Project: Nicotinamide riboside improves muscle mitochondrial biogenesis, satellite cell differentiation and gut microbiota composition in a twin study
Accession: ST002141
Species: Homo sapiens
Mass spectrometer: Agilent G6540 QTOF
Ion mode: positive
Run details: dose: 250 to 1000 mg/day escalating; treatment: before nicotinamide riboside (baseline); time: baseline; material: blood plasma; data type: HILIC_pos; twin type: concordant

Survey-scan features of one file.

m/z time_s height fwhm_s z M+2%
131.049 255 2.0e3 3 - -
258.108 255 1.4e3 4 - -
227.174 255 1.1e3 23 - -
828.532 255 8.3e2 4 1 -
103.053 255 6.4e2 4 - -
600.462 255 6.2e2 6 - -
184.144 255 6.0e2 5 - -
203.062 255 5.9e2 8 - -
212.145 255 1.2e3 23 - -
557.445 255 6.0e2 34 - -
234.221 255 5.5e2 2 - -
702.543 255 4.2e2 5 - -
126.065 255 3.7e2 4 - -
130.159 256 2.2e3 27 - -
266.224 256 8.6e2 13 - -
382.381 256 3.9e2 6 - -
384.348 257 1.0e3 13 - -
336.318 257 7.9e2 5 - -
145.985 257 7.6e2 3 - -
257.223 257 6.9e2 5 - -
196.145 257 4.7e2 15 - -
198.159 257 4.2e2 9 - -
251.157 257 3.8e2 6 - -
222.113 257 8.8e2 11 - -
322.284 257 6.2e2 13 - -
312.230 257 5.9e2 4 - -
338.146 257 3.8e2 7 - -
319.288 257 3.8e2 8 - -
228.196 258 2.0e3 34 - -
222.109 258 5.4e2 7 - -
256.175 258 5.3e2 31 - -
385.351 258 4.8e2 11 - -
197.130 258 4.5e2 9 - -
794.550 258 9.7e2 5 1 -
495.239 258 6.9e2 3 - -
408.179 258 6.1e2 17 - -
170.128 258 5.5e2 15 - -
227.153 258 5.1e2 4 - -
158.153 258 4.7e2 18 - -
424.203 258 4.3e2 5 - -
309.296 258 4.2e2 10 - -
337.143 259 2.2e3 4 - -
172.098 259 1.9e3 4 - -
537.535 259 1.1e3 29 - -
394.166 259 7.6e2 10 - -
447.205 259 6.8e2 2 - -
346.134 259 5.4e2 4 - -
435.180 259 4.4e2 8 - -
484.409 259 4.1e2 6 - -
202.119 260 1.2e3 5 - -
162.126 260 6.0e2 9 - -
154.084 260 5.4e2 9 - -
195.185 260 4.6e2 16 - -
266.106 260 4.0e2 9 - -
59.060 260 6.6e2 18 - -
391.341 260 6.5e2 16 - -
249.137 261 1.1e3 4 - -
227.079 261 1.0e3 4 - -
196.024 261 7.4e2 6 - -
162.122 261 6.2e2 5 - -
350.113 261 5.9e2 2 - -
237.168 261 5.8e2 5 - -
128.071 261 5.1e2 10 - -
364.143 261 4.7e2 6 - -
309.226 261 3.8e2 7 - -
118.065 261 2.2e3 4 - -
130.065 261 2.1e3 3 - -
409.187 261 2.0e3 3 - -
142.065 261 1.7e3 4 - -
170.060 261 1.3e3 4 - -
115.055 261 1.0e3 4 - -
265.035 261 8.9e2 4 - -
541.232 261 8.5e2 4 - -
157.076 261 7.6e2 4 - -
432.121 261 5.8e2 5 - -
867.547 261 5.4e2 3 - -
473.135 261 5.2e2 4 - -
131.070 261 4.3e2 4 - -
150.112 261 4.1e2 15 - -
192.066 262 2.2e3 3 - -
143.073 262 2.0e3 4 - -
117.057 262 1.4e3 3 - -
375.097 262 1.2e3 14 - -
136.075 262 7.1e2 4 - -
192.138 263 2.0e3 49 - -
142.098 263 7.0e2 8 - -
702.533 263 5.2e2 11 - -
145.076 263 4.1e2 12 - -
115.086 263 1.8e3 3 - -
72.080 264 2.2e3 4 - -
322.287 264 6.0e2 16 - -
363.309 264 4.8e2 21 - -
472.374 264 4.6e2 13 - -
139.050 264 5.6e2 10 - -
282.279 264 4.6e2 24 - -
141.103 264 3.9e2 6 - -
129.102 265 1.0e3 51 - -
195.185 265 5.1e2 17 - -
385.347 265 4.1e2 4 - -
84.081 265 4.0e2 4 - -
339.345 266 1.1e3 19 - -
299.139 266 9.7e2 5 - -
103.955 266 1.9e3 36 - -
188.139 266 5.6e2 3 - -
243.289 266 5.3e2 9 - -
483.408 267 1.1e3 24 - -
336.316 267 7.4e2 18 - -
295.209 267 5.2e2 4 - -
223.154 268 6.1e2 20 - -
203.064 268 5.7e2 9 - -
285.297 268 5.4e2 13 - -
378.322 268 5.1e2 16 - -
380.338 268 1.2e3 28 - -
527.433 268 7.6e2 17 - -
428.383 268 5.8e2 12 - -
157.169 268 5.6e2 4 - -
312.323 268 5.0e2 6 - -
114.065 269 6.8e2 6 - -
267.173 269 3.9e2 8 - -
263.140 269 1.5e3 3 - -
226.157 269 1.1e3 12 - -
96.922 269 5.4e2 11 - -
272.233 269 5.2e2 9 - -
225.125 270 6.7e2 5 - -
114.055 271 1.3e3 22 - -
242.221 271 5.4e2 10 - -
199.131 271 6.6e2 9 - -
309.228 271 5.5e2 5 - -
127.086 271 4.9e2 4 - -
541.453 271 4.0e2 10 - -
224.128 272 1.1e3 7 - -
243.286 272 6.4e2 10 - -
295.213 272 6.2e2 15 - -
430.162 272 5.5e2 18 - -
257.221 272 4.0e2 3 - -
244.191 272 1.1e3 27 - -
384.347 272 1.0e3 19 - -
333.299 272 4.9e2 15 - -
381.341 272 4.6e2 14 - -
160.036 273 1.3e3 2 - -
337.143 273 1.2e3 7 - -
256.177 273 5.1e2 6 - -
181.168 273 4.3e2 5 - -
309.225 273 4.3e2 7 - -
176.011 273 3.8e2 3 - -
794.549 274 9.5e2 5 1 -
469.437 274 6.7e2 6 - -
644.489 274 4.9e2 9 - -
225.131 274 4.9e2 8 - -
69.070 274 3.9e2 2 - -
193.143 274 8.3e2 20 - -
213.146 274 4.6e2 7 - -
308.268 274 4.1e2 5 - -
105.954 275 1.1e3 8 - -
180.049 275 7.8e2 7 - -
209.138 275 5.4e2 4 - -
239.149 275 9.8e2 14 - -
359.124 275 7.8e2 19 - -
392.286 275 5.4e2 8 - -
538.539 275 4.0e2 14 - -
170.128 276 7.4e2 6 - -
375.101 276 4.9e2 9 - -
351.327 276 4.5e2 9 - -
114.091 276 4.2e2 13 - -
168.123 277 1.1e3 16 - -
251.185 277 6.9e2 9 - -
188.072 277 6.0e2 6 - -
171.149 277 5.2e2 7 - -
272.232 277 4.7e2 6 - -
104.071 277 3.9e2 5 - -
288.226 277 3.9e2 6 - -
391.285 277 1.5e3 34 - -
428.337 277 8.2e2 12 - -
156.113 277 7.5e2 9 - -
158.067 278 1.4e3 15 - -
142.098 278 9.1e2 8 - -
130.050 278 7.1e2 4 - -
242.221 278 7.0e2 5 - -
319.285 278 5.3e2 4 - -
109.076 278 3.9e2 11 - -
212.144 279 8.9e2 6 - -
428.387 279 5.9e2 13 - -
316.322 279 5.0e2 9 - -
198.159 279 4.2e2 7 - -
385.349 279 3.9e2 14 - -
688.526 279 3.8e2 7 - -
122.081 279 2.3e3 15 - -
174.124 279 7.0e2 6 - -
237.170 279 6.7e2 15 - -
208.134 279 5.8e2 2 - -
290.286 279 4.5e2 6 - -
382.379 280 1.0e3 7 - -
266.170 280 3.8e2 4 - -
224.129 280 1.4e3 6 - -
80.947 280 1.1e3 2 - -
707.493 280 9.4e2 20 1 -
241.154 280 8.5e2 7 - -
450.318 280 5.5e2 10 - -
237.233 280 5.4e2 12 - -
413.265 281 7.3e2 4 - -
